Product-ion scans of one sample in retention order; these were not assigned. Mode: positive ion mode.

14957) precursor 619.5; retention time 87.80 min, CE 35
215.1   35%,
217.1   5%,
233.1   24%,
289.3   14%,
293.1   22%,
295.2   5%,
311.0   6%,
313.4   6%,
351.3   9%,
367.3   12%,
369.3   54%,
543.7   7%,
545.5   100%,
563.3   15%,
583.4   12%,
586.7   6%,
601.3   51%,
610.9   6%

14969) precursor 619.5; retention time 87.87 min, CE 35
215.1   60%,
233.1   28%,
289.4   19%,
311.2   34%,
351.1   22%,
367.1   31%,
367.9   19%,
369.2   63%,
419.6   14%,
475.3   18%,
521.5   27%,
545.4   100%,
560.9   22%,
565.7   15%,
583.0   17%,
587.2   20%,
601.2   46%,
601.9   22%

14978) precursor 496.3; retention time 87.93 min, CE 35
184.0   100%,
478.3   59%

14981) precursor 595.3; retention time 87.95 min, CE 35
243.2   11%,
283.1   9%,
307.5   7%,
327.4   9%,
335.3   32%,
349.5   9%,
353.4   9%,
356.7   7%,
357.4   8%,
361.5   9%,
484.4   10%,
493.2   18%,
503.4   10%,
535.3   32%,
536.3   8%,
537.3   15%,
559.2   16%,
577.0   100%

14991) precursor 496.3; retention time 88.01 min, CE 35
184.0   100%,
478.4   61%

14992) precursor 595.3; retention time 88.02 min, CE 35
243.2   5%,
321.0   5%,
335.2   36%,
337.1   5%,
349.3   5%,
405.7   5%,
458.3   7%,
493.1   10%,
495.6   7%,
497.3   6%,
509.7   7%,
533.5   8%,
535.4   24%,
549.2   19%,
559.2   21%,
577.2   100%,
578.1   6%,
578.8   12%

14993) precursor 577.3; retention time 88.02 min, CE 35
243.1   12%,
261.2   10%,
317.2   14%,
335.2   100%,
415.2   8%,
559.2   77%

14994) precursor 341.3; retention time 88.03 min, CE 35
120.9   5%,
135.0   5%,
247.3   8%,
305.3   5%,
323.2   100%

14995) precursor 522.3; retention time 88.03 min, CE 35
263.3   7%,
337.4   45%,
345.1   10%,
346.1   22%,
347.1   27%,
402.5   13%,
417.0   7%,
490.3   5%,
503.7   14%,
504.3   100%

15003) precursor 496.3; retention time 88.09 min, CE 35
184.0   100%,
478.4   60%

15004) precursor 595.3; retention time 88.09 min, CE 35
265.1   8%,
317.3   8%,
335.3   61%,
413.4   7%,
434.0   7%,
479.3   7%,
507.3   9%,
509.3   9%,
521.2   7%,
534.8   18%,
535.5   15%,
536.4   6%,
537.3   9%,
559.3   21%,
567.2   7%,
576.2   7%,
577.2   100%,
578.2   9%

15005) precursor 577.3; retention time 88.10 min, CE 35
243.2   15%,
261.1   11%,
299.2   4%,
317.3   23%,
335.3   100%,
415.2   11%,
423.3   4%,
559.1   65%

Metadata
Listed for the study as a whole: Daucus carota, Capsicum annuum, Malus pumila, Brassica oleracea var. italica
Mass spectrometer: LTQ-FT (Thermo Fisher Scientific)
This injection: organism: Spinacia oleracea; isolate: KDRI2022_SE62_KP013; tissue: shoot
Study: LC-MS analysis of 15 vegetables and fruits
